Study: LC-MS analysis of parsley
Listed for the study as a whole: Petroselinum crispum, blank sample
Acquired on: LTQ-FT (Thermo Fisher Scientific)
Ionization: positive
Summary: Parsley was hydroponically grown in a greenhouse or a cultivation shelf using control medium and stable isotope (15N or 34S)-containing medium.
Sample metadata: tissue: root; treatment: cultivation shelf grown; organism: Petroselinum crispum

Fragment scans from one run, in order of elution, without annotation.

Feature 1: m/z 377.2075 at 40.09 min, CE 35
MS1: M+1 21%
mz,intensity
177.0498,2
234.1245,100
235.1427,19
303.2149,57
304.1781,15

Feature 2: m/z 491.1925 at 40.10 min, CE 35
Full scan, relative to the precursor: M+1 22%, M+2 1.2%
mz,intensity
163.0361,22
290.0832,11
311.3638,10
315.1876,17
361.2281,15
362.3187,61
399.3705,11
459.2514,14
473.2794,100
474.2840,12

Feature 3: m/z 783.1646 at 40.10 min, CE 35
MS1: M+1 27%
mz,intensity
287.0632,29
329.1873,6
517.1118,7
535.2155,100
559.1981,3
577.2300,4
765.2638,4

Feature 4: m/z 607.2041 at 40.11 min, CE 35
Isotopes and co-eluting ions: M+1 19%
mz,intensity
392.3362,33
474.5587,16
491.3706,45
492.2934,25
550.5591,20
553.0182,13
560.9055,18
571.0892,28
588.6379,44
589.3151,100

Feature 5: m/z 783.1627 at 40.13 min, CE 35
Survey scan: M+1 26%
mz,intensity
287.1782,31
329.1840,6
449.1822,2
517.2228,7
535.2346,100
577.1693,4
765.2407,3

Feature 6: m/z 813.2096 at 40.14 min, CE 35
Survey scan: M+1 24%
mz,intensity
271.0472,62
433.1302,79
519.1447,15
595.1846,10
637.1447,8
651.2724,7
663.2536,3
681.1718,100
727.1809,8
769.2122,3

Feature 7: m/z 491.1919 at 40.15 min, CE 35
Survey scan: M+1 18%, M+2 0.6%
mz,intensity
308.1331,18
314.9606,20
328.8275,17
341.3026,21
362.2466,29
431.3410,32
455.4020,25
463.2971,29
473.2523,100
474.3150,41

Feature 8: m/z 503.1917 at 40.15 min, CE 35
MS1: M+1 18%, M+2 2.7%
mz,intensity
311.2783,37
323.2206,100
341.2526,23
431.3586,49
442.2810,13
447.8222,9
454.4240,12
459.2270,14
470.8953,19
485.3326,74

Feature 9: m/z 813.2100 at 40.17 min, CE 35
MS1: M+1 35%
mz,intensity
271.0807,59
433.1256,79
519.2017,11
595.1088,9
637.2563,6
651.3117,8
663.2417,2
681.1832,100
727.1624,13
795.1058,2

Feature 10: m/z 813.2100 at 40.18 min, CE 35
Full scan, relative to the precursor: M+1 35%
mz,intensity
271.1126,58
433.1384,74
434.2349,13
519.1500,10
595.1884,9
637.1530,6
651.2070,8
681.1647,100
682.2320,21
727.1661,13

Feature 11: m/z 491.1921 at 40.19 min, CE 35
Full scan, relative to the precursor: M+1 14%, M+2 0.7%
mz,intensity
257.0425,15
311.1178,16
315.3839,14
317.3652,39
361.3735,19
362.1563,14
430.3718,18
455.3932,20
473.3588,100
477.4094,15

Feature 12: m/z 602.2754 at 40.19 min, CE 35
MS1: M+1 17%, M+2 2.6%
mz,intensity
277.2077,12
308.0927,8
414.2363,5
419.3049,9
437.3227,37
455.3940,27
473.2861,11
509.4119,6
566.3297,39
584.2869,100

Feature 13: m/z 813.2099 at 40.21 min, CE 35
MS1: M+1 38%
mz,intensity
271.0987,67
433.1437,83
519.1695,10
565.2706,3
595.2257,11
637.2933,7
651.1658,7
663.2694,3
681.2612,100
727.1904,11

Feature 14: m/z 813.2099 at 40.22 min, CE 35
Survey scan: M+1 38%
mz,intensity
271.0757,54
272.1656,6
433.1472,75
434.1470,11
519.1776,9
595.1644,9
651.1624,7
681.1894,100
682.2501,15
727.0842,12

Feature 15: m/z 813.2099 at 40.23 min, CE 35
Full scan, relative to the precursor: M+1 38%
mz,intensity
271.1197,54
272.0932,33
433.1001,50
434.1508,64
435.2075,17
596.1475,8
681.1848,18
682.1996,100
683.2697,40
728.1691,14

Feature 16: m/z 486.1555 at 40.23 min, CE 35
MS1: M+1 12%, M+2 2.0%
mz,intensity
145.0656,4
179.0434,4
211.0821,17
254.1619,3
339.7885,6
357.1437,100
411.2627,12
467.3272,3
468.3088,5

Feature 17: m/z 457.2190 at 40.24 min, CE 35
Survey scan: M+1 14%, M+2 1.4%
mz,intensity
130.1131,2
209.0153,2
249.0984,100
411.2447,14
413.2275,19
420.9518,4
439.2741,19
440.5257,3

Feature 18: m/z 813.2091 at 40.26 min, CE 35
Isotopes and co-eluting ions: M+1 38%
mz,intensity
271.1296,59
433.1681,80
434.2648,8
519.1922,10
595.1574,9
637.1823,7
651.1807,8
681.2037,100
682.1608,14
727.1356,13

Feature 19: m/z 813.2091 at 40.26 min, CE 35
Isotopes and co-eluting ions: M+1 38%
mz,intensity
271.1409,57
272.1710,37
433.1829,51
434.1931,66
435.1754,18
596.1138,11
681.3885,24
682.2529,100
683.2023,42
728.1728,15

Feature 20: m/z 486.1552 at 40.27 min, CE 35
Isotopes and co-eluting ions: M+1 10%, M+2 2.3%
mz,intensity
145.0580,4
211.0464,19
254.0893,3
340.0820,7
357.1559,100
411.2188,9
467.3997,5
468.2538,4

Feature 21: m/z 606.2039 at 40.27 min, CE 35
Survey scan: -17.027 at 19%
mz,intensity
230.9975,29
391.1332,21
392.1796,35
392.8943,42
408.9478,36
410.7485,89
473.2510,21
491.3078,53
588.4326,100
589.3222,36

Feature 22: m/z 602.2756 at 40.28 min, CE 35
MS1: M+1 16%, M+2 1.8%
mz,intensity
277.2104,10
308.2202,9
419.3719,5
437.3467,29
455.1923,28
473.1895,5
491.4150,6
509.2908,3
566.3620,39
584.2089,100

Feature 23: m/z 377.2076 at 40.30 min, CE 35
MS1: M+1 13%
mz,intensity
234.0987,100
303.1916,62

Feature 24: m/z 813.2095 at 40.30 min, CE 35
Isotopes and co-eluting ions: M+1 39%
mz,intensity
271.0560,58
272.1118,39
433.1782,50
434.1818,73
435.2201,20
520.1877,10
681.3579,29
682.2513,100
683.2670,38
728.1613,13

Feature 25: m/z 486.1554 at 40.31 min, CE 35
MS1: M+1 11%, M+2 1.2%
mz,intensity
145.0329,3
211.0486,20
254.2433,4
340.2318,4
357.1790,100
411.1207,17
467.3982,4
468.3565,5
469.3890,2

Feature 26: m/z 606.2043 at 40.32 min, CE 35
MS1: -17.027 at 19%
mz,intensity
230.9652,17
375.1386,15
392.3851,36
393.1079,48
408.9080,24
410.3554,22
410.9916,60
426.8068,18
587.2055,19
588.5191,100

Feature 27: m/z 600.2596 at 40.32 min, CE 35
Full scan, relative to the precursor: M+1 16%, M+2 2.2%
mz,intensity
257.2985,4
308.1997,14
417.2183,9
435.2603,16
452.4442,4
453.2786,8
471.2875,6
546.2767,14
564.3792,85
582.1556,100

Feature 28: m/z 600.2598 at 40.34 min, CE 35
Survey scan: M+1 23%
mz,intensity
239.2419,4
308.1412,15
386.2545,5
417.2781,10
435.3627,21
453.3049,7
546.3916,15
564.2770,100
581.5853,9
582.2892,91

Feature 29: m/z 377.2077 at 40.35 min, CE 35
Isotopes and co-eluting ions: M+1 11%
mz,intensity
177.0739,3
234.1002,100
303.1995,71

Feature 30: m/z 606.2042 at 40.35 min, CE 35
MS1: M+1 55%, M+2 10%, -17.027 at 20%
mz,intensity
230.9803,29
249.0120,19
375.0947,31
391.0988,19
392.7191,54
393.3430,24
409.0565,34
410.8027,100
588.0987,39
588.8338,61

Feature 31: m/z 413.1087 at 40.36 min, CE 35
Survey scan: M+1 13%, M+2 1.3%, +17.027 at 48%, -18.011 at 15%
mz,intensity
178.0710,8
251.0629,18
342.2886,8
367.1411,13
369.1856,12
382.9770,14
394.3864,75
395.3338,100
403.2814,7
404.0286,11

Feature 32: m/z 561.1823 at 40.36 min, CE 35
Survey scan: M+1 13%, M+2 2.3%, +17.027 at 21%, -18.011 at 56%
mz,intensity
335.1056,10
413.8126,13
414.4196,7
487.7654,20
525.6362,10
534.8904,8
542.2595,51
543.2365,100
551.3011,8
552.3293,8

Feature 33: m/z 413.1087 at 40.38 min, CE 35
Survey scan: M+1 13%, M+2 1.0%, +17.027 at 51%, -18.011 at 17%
mz,intensity
176.9841,10
251.2126,17
252.0004,6
296.3282,14
323.0782,10
341.3911,8
368.2337,7
385.2083,8
394.2342,63
395.2025,100

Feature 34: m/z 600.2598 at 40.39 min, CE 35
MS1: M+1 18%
mz,intensity
308.2032,18
417.3331,10
435.3680,25
452.2361,4
453.2034,10
471.2766,4
546.3665,15
564.2760,94
581.5800,7
582.1945,100

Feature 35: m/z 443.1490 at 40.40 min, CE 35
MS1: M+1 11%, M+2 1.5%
mz,intensity
161.0141,7
193.0872,19
234.1323,3
251.0544,100
425.3280,3

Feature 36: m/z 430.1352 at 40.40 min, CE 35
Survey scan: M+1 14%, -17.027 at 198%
mz,intensity
147.0606,3
355.0281,4
359.0482,7
376.6576,3
377.2954,12
394.4673,28
395.1780,100
411.1623,8
412.1826,20
412.8711,59

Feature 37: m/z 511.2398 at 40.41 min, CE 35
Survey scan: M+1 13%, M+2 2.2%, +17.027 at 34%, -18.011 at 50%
mz,intensity
339.7623,24
341.9055,18
348.2579,18
424.4439,33
457.4877,17
467.2764,42
475.1971,35
488.8761,37
493.2148,100
501.7734,62

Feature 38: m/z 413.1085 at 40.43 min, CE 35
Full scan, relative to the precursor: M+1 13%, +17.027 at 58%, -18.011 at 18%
mz,intensity
145.0779,9
177.0894,39
178.1397,18
251.0874,24
309.1528,9
370.3261,9
377.2531,20
392.1238,7
394.2676,60
395.1245,100

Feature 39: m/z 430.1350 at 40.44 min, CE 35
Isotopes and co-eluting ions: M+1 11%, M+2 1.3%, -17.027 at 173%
mz,intensity
147.0234,3
267.1920,2
355.1718,3
359.1487,2
377.1381,16
395.1535,100
411.1140,4
412.3170,26
413.0029,57

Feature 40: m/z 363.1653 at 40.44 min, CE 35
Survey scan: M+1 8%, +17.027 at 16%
mz,intensity
183.0602,30
200.9090,13
233.9758,4
278.0661,6
303.3509,5
345.2194,100
347.9913,4
350.9472,3
353.7025,3
354.3398,3

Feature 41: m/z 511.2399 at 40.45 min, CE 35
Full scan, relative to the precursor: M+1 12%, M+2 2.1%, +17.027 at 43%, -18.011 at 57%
mz,intensity
327.8334,13
347.7425,14
364.0057,13
380.2202,20
404.1861,19
460.4746,16
467.1849,29
481.2116,23
493.3752,100
502.2544,27

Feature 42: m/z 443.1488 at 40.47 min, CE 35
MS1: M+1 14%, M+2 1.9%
mz,intensity
161.0302,5
193.0461,18
251.0438,100

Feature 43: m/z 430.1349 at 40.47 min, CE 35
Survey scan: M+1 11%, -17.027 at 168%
mz,intensity
147.0135,2
355.0758,3
359.1164,3
377.1892,9
394.9856,100
411.2732,4
412.7778,69

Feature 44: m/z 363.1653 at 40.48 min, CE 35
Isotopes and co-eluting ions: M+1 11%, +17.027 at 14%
mz,intensity
183.0460,22
200.9102,14
234.1097,6
278.0786,13
303.1457,9
317.2633,4
319.1764,7
327.0796,5
344.6649,15
345.2711,100

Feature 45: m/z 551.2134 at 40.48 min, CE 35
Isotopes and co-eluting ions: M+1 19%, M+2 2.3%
mz,intensity
307.9747,17
353.1995,60
371.2377,35
375.3497,20
406.8295,14
503.5496,16
507.3880,17
515.2546,19
532.1977,87
533.1741,100

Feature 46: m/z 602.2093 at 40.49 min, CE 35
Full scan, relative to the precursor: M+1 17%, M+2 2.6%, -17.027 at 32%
mz,intensity
247.0971,11
437.2313,14
450.9614,11
455.2098,10
481.0225,10
565.4273,16
566.3564,42
582.9473,7
583.6007,38
584.3633,100

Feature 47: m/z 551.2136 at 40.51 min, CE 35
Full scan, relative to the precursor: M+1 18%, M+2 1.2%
mz,intensity
325.0936,11
353.2449,70
374.0778,9
375.4163,10
509.7979,12
515.0449,25
532.2653,60
533.2015,100
534.5906,22
535.7421,15

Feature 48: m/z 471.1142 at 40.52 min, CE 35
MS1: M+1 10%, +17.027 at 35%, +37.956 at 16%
mz,intensity
207.1494,24
223.1802,65
309.2259,66
367.4323,15
417.2968,16
425.2825,15
427.2784,100
452.2318,56
453.3157,98
454.1232,23

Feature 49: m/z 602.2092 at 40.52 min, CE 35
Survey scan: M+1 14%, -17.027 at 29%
mz,intensity
247.0558,10
308.1498,7
422.9396,7
437.3608,29
455.3319,14
565.2979,8
566.2863,29
583.4378,20
584.3801,100
593.5150,8

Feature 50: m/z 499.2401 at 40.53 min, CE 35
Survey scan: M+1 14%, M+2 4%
mz,intensity
331.1196,58
332.3146,39
362.8680,11
382.7974,16
412.2858,31
455.2838,12
463.3723,15
480.5779,30
481.4117,100
482.2000,13

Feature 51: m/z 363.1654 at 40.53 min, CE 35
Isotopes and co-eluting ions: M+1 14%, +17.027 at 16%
mz,intensity
183.0116,24
201.0217,7
234.1268,11
251.8993,3
278.1884,8
303.2977,17
317.1881,12
327.2130,7
345.1133,100
346.2759,4

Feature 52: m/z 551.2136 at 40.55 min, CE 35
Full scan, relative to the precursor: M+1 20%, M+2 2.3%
mz,intensity
303.1055,22
353.1791,29
375.1148,21
403.3330,13
411.4663,9
421.1971,9
483.4415,11
501.8077,16
532.2343,47
533.2524,100

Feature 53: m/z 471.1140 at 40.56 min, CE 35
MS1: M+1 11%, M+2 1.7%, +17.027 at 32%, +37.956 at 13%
mz,intensity
223.0854,66
291.1048,10
309.2570,11
338.8874,8
427.3554,100
435.1725,11
449.4491,8
452.1940,25
453.3510,36
461.7455,8

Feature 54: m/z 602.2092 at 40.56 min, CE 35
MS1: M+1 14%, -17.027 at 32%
mz,intensity
419.4225,7
437.4125,23
455.3033,27
473.0067,7
488.6985,8
558.4062,7
565.1680,7
566.2662,31
583.4688,29
584.4059,100

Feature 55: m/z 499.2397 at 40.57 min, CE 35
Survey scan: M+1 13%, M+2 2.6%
mz,intensity
319.1014,6
331.2618,100
332.2651,35
366.8738,11
412.3471,72
453.4981,7
454.4869,8
463.4096,18
480.4034,14
481.4933,67

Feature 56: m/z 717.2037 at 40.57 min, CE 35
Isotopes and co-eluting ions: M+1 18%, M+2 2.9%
mz,intensity
226.8756,19
308.3514,23
311.2096,21
442.3080,19
548.9969,20
554.8885,41
620.7050,32
629.1046,25
698.3052,100
707.2595,23

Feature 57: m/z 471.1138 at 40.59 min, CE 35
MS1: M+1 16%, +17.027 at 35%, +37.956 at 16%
mz,intensity
223.0782,34
308.0458,5
309.2633,17
339.0911,5
385.1851,10
427.3077,100
434.7426,8
435.4049,6
452.3711,9
453.3896,27

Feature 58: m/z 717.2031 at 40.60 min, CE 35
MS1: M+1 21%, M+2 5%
mz,intensity
362.0737,48
528.3498,65
540.2866,48
601.2123,46
613.9802,60
650.9144,44
673.3675,46
684.1536,66
698.2297,60
699.3597,100

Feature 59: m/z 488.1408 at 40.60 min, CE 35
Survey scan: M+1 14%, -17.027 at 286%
mz,intensity
326.2114,52
333.2851,45
334.2051,37
335.1815,48
355.2646,100
400.1910,66
407.4922,43
444.4733,37
469.5204,59
470.4028,100

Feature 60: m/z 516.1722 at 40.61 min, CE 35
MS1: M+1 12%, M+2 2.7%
mz,intensity
223.0359,100
230.9139,4
470.9037,7
497.4097,4
498.3120,5

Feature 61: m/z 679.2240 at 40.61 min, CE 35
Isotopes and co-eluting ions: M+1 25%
mz,intensity
311.2112,40
323.2788,100
340.9943,20
421.1746,17
625.0051,12
629.8403,13
635.1878,43
647.2425,14
660.7833,55
661.5353,13

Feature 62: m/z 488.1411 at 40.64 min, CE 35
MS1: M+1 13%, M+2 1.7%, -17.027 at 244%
mz,intensity
344.0360,37
359.2400,36
402.0184,40
403.3833,73
443.1916,100
452.4130,48
458.0798,56
469.4649,33
470.3110,57
471.2622,55

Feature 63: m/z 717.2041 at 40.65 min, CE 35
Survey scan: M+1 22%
mz,intensity
532.2391,30
555.0975,58
626.8585,42
635.5933,29
663.1018,29
671.0468,55
672.4190,38
689.6741,42
698.7419,100
699.5004,61

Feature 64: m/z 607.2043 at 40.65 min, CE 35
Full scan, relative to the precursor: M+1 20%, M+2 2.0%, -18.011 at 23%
mz,intensity
375.7143,21
431.3380,49
445.1832,100
467.2097,66
475.0076,20
542.2455,21
561.2485,23
571.1790,44
588.3677,40
589.2110,63

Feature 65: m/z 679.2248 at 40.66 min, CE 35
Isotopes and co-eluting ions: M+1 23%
mz,intensity
311.1470,100
323.2719,80
341.0651,35
497.5196,19
517.1392,16
598.8807,30
635.2483,67
637.4365,27
642.9974,23
661.2357,28

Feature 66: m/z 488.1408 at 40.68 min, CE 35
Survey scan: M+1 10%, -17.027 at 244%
mz,intensity
263.8875,20
335.2676,70
341.2529,22
423.2368,29
442.2820,22
443.3019,31
444.2065,27
469.3071,100
470.2994,46
478.6986,36

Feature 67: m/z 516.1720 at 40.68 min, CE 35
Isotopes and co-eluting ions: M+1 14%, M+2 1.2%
mz,intensity
223.0832,100
230.9734,4
435.0616,3
471.0631,5
497.5188,2
498.4370,4

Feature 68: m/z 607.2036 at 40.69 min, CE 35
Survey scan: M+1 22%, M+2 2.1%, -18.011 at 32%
mz,intensity
431.3090,42
445.3475,86
467.1137,40
509.5350,17
527.2601,22
533.5712,17
561.1833,20
572.4574,23
588.3492,25
589.3684,100

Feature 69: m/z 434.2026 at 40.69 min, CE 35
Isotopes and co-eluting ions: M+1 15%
mz,intensity
189.0404,23
200.9788,18
219.1306,21
241.2027,19
254.9636,82
258.2269,35
258.9557,45
285.0111,91
294.9417,100
416.3875,51

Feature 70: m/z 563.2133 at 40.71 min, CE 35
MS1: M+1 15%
mz,intensity
201.1527,18
301.0302,18
313.2685,18
355.1431,100
387.1511,15
393.0346,21
409.2866,17
544.2189,47
545.3164,93
546.5316,25

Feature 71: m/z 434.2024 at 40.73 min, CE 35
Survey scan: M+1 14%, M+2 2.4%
mz,intensity
132.8820,12
189.1072,33
201.0393,27
219.1115,30
254.9065,83
258.7081,85
285.0608,89
294.8971,100
415.9187,29
416.6793,24

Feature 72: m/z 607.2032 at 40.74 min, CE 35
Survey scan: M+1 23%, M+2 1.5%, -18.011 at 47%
mz,intensity
359.3246,14
444.1099,9
445.3153,100
467.3417,16
507.8811,7
541.8444,7
566.1017,8
577.3124,7
588.4305,24
589.2332,53

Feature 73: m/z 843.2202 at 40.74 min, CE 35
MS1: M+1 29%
mz,intensity
286.1645,16
301.1998,100
463.0887,59
549.1082,38
625.1474,10
637.3522,4
667.3246,8
681.2771,56
711.1913,73
757.1099,14

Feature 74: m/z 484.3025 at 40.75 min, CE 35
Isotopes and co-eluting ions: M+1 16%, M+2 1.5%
mz,intensity
402.3297,3
420.4521,3
430.3156,7
448.4035,54
466.3264,100
467.3378,3

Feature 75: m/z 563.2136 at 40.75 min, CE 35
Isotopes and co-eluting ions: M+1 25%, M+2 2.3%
mz,intensity
201.0792,13
295.2524,15
313.3065,14
355.1080,100
433.2851,23
497.5804,20
516.9857,12
544.3023,76
545.3996,88
553.4546,25

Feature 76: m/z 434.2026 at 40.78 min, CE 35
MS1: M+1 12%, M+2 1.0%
mz,intensity
189.1208,26
201.1053,20
207.0435,14
219.0069,23
254.9189,83
258.1102,16
258.9218,71
285.0356,94
294.9476,100
416.3444,48

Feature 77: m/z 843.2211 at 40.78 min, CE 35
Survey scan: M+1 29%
mz,intensity
286.1256,10
301.1812,100
463.0862,53
549.1381,39
595.1089,6
625.1832,9
667.2726,7
681.2521,52
711.2634,57
757.1686,8

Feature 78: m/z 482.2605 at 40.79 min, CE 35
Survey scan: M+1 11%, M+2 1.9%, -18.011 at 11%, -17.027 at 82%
mz,intensity
175.0988,5
271.2810,8
335.1145,5
349.2686,7
421.1634,11
423.2029,11
436.1097,11
446.2411,8
464.4338,100
472.6964,15

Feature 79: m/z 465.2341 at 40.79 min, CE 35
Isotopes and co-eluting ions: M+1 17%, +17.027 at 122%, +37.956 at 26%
mz,intensity
377.1889,57
379.1389,37
384.7822,23
390.2342,14
400.3099,19
401.1667,31
413.9138,13
427.2405,13
429.3251,19
447.3932,100

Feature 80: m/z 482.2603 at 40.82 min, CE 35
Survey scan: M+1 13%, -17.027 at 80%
mz,intensity
314.3372,14
331.1553,13
360.3981,14
362.2168,22
421.8100,11
439.5314,21
461.4434,17
464.2139,100
465.1830,53
473.6520,13

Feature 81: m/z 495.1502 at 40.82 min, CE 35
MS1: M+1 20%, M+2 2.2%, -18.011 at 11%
mz,intensity
280.2052,10
308.8460,10
392.1246,11
397.2275,12
426.8994,11
448.9459,12
450.1878,23
451.4610,39
472.6770,17
477.2426,100

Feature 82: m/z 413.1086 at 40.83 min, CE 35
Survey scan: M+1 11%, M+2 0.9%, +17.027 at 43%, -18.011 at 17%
mz,intensity
163.0001,6
251.1193,100
324.8784,2
394.3390,8
395.1833,12

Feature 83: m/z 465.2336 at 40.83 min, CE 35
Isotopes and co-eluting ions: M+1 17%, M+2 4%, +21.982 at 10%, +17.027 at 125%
mz,intensity
302.9092,15
331.3309,18
401.9258,34
403.3112,30
419.3323,14
424.9684,32
429.2017,63
447.4290,100
448.3399,17
455.9148,16

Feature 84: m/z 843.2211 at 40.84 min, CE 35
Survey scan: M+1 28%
mz,intensity
286.1646,9
301.1763,100
463.1187,41
504.9854,11
549.2122,34
625.1918,5
681.3002,62
711.2160,69
757.2162,11
825.3515,5

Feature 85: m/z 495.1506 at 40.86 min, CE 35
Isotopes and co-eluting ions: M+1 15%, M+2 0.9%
mz,intensity
211.1723,15
247.3056,15
433.4633,26
445.0092,16
451.0135,41
459.0737,17
472.3179,21
476.9601,100
478.2466,18
486.0820,14

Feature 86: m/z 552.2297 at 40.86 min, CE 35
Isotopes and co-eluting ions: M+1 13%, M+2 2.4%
mz,intensity
170.0084,9
211.1029,100
301.2884,17
479.3662,6
506.0417,6
507.1973,35
508.2728,14
534.1926,12
535.1107,6
542.7989,7

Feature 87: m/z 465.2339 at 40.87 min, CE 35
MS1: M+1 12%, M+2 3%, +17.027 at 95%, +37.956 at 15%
mz,intensity
273.1068,10
379.1429,26
393.4378,9
403.3599,21
404.4395,14
429.0618,16
435.3512,19
446.4047,23
447.2876,100
456.2044,13

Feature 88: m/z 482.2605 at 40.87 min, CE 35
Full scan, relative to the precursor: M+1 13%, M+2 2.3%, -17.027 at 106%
mz,intensity
219.1561,9
318.1886,7
320.3376,10
376.0482,9
391.9872,11
421.2597,12
436.1122,9
444.9555,12
464.4370,100
465.4801,21

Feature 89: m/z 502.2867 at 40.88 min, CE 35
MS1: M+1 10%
mz,intensity
162.9630,100
223.1190,48
335.1187,5
429.3737,5
439.3805,5
448.0408,4
458.3792,4
470.8234,8
484.0876,20
493.2197,7

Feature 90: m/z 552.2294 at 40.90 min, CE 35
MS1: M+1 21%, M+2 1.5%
mz,intensity
170.0731,10
179.1167,5
211.0874,100
301.1812,4
470.5626,4
507.2310,22
508.2919,10
521.0760,3
533.3071,6
534.3798,8

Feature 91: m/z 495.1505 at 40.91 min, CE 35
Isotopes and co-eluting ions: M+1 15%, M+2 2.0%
mz,intensity
185.0555,29
318.9292,25
332.9378,23
335.2376,32
386.2318,26
449.4873,30
450.2032,29
451.2919,72
477.0923,100
485.8618,24

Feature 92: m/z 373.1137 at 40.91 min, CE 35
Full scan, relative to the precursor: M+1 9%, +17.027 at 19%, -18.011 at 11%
mz,intensity
197.0421,7
309.3342,18
327.2822,21
331.2336,8
341.1621,10
343.1885,6
351.0462,9
355.2159,100
357.2366,9
364.2604,8

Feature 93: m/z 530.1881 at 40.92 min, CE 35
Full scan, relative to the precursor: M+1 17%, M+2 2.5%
mz,intensity
229.0733,22
247.0623,100
365.1110,7
383.2412,11
401.2138,65
465.4893,7
477.0151,42
494.9720,26
512.2286,45
521.4759,10

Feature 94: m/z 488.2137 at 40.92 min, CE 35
mz,intensity
163.0788,3
223.0149,10
306.3533,2
326.1894,100
335.2322,7
359.2274,4
423.9959,2
469.3614,7
470.4679,22

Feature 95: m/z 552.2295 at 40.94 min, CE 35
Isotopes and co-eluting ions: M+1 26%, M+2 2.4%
mz,intensity
169.9444,9
179.0126,6
211.0706,100
325.0566,3
372.2608,2
507.3218,7
533.7793,3
534.4288,4

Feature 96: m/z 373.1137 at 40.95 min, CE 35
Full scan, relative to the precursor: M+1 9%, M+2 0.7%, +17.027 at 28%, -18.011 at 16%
mz,intensity
179.1445,30
197.0305,21
327.3329,12
328.2653,10
342.3272,8
343.2520,10
354.3212,15
355.1572,100
358.3083,13
363.6959,32

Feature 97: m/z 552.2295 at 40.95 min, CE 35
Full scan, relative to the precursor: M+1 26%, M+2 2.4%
mz,intensity
170.1013,9
179.0512,4
210.9901,100
325.2017,4
390.1090,2
508.1192,4
509.1581,4
534.2505,4
535.3418,3

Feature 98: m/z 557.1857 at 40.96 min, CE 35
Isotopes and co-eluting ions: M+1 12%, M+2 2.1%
mz,intensity
395.1680,100

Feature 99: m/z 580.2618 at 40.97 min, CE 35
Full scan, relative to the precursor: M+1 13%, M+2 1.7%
mz,intensity
170.0107,12
179.0205,6
208.1264,2
211.0382,100
417.2027,5
418.1364,5
561.3514,5
562.3133,6

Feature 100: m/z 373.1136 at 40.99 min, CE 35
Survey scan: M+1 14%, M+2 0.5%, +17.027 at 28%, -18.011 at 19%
mz,intensity
179.0175,21
197.0718,61
210.9264,6
267.3043,6
312.9301,11
328.3932,9
343.1633,9
345.2484,5
354.3786,18
355.1479,100

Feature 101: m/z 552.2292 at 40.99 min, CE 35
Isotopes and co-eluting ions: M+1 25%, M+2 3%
mz,intensity
170.0086,10
178.9915,6
211.0005,100
212.1305,2
508.1846,3
534.3174,5
535.3442,3

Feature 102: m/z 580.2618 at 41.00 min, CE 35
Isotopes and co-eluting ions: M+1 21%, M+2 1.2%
mz,intensity
170.0263,10
179.0530,9
211.0757,100
417.3774,4
418.1775,6
562.3701,5

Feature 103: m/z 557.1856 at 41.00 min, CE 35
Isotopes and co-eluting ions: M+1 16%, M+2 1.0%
mz,intensity
395.2000,100

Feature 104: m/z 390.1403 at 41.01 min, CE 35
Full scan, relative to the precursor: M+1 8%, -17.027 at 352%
mz,intensity
197.0551,10
209.1605,4
300.2866,4
336.0322,3
343.3454,3
354.4070,4
355.2005,6
371.8234,9
372.8399,100
380.6701,5

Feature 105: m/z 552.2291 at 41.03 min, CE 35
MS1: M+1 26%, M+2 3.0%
mz,intensity
170.0080,6
179.0934,5
211.0252,100
324.9857,2
534.5836,5
535.3565,3

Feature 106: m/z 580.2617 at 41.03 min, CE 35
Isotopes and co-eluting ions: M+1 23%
mz,intensity
170.0380,12
179.0457,7
208.1461,3
211.0913,100
418.0669,8
562.3322,5

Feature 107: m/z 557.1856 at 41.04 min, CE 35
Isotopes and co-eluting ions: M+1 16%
mz,intensity
395.1971,100

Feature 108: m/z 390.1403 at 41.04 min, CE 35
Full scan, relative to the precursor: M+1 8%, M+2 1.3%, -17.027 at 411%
mz,intensity
161.0202,4
188.9610,4
197.2405,5
311.9830,3
330.3441,5
343.2515,3
355.1237,21
373.0909,100
381.0213,19
381.8778,13

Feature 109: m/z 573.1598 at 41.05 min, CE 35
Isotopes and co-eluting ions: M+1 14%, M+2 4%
mz,intensity
265.2047,8
297.1257,18
298.1313,3
411.1895,19
443.2091,100
444.2814,21
497.2961,10
498.2643,3
554.2651,7
555.2435,4

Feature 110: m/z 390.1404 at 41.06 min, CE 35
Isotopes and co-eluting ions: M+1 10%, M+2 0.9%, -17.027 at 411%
mz,intensity
197.1239,8
317.7022,3
323.8630,5
327.2429,4
340.1686,3
344.3452,4
353.1767,3
355.1471,21
372.3073,36
372.9137,100

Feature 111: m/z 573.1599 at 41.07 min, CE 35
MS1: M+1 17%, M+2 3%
mz,intensity
265.2370,5
297.1752,19
298.2269,3
411.2198,13
443.1868,100
444.2911,18
497.3298,11
498.3394,3
554.3602,6
555.3603,4

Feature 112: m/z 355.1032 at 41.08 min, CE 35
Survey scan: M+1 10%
mz,intensity
104.9199,7
122.9340,6
178.9794,62
187.0395,4
197.0492,27
215.0498,9
221.0752,22
263.0908,11
319.1599,17
337.0768,100

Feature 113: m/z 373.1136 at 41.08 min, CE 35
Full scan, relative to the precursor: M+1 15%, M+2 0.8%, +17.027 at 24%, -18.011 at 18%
mz,intensity
196.9560,16
197.9863,16
272.0718,6
287.1957,13
308.0477,14
311.1681,10
328.2912,12
356.1308,100
357.1303,13
364.9276,15

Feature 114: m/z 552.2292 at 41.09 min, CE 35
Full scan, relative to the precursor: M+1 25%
mz,intensity
211.2094,12
212.1334,8
212.9968,10
287.1923,12
368.1668,11
392.2223,34
473.1363,100
473.7584,5
536.3481,6
544.8430,4

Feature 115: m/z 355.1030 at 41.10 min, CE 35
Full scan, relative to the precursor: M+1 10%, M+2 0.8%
mz,intensity
104.9165,6
123.0027,5
179.0479,66
197.0518,27
201.0940,5
215.0558,8
221.0858,22
263.0227,11
319.2138,18
337.0658,100

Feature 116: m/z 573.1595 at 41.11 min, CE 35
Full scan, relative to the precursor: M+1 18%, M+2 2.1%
mz,intensity
265.2394,6
297.1587,17
298.0981,3
411.1509,10
443.1816,100
444.2404,18
497.3069,11
554.3342,4
555.2690,3

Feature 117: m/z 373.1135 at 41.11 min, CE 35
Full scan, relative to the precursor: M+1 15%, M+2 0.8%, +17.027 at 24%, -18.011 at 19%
mz,intensity
180.0972,8
197.0600,10
198.0496,32
272.0203,19
308.1900,20
328.3441,13
346.2608,7
356.2129,100
357.2229,10
362.3994,10

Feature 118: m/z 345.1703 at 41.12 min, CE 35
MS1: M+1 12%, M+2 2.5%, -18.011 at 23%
mz,intensity
136.9576,5
213.0526,3
295.2409,10
299.1744,4
301.1163,4
327.1714,100
335.4115,4
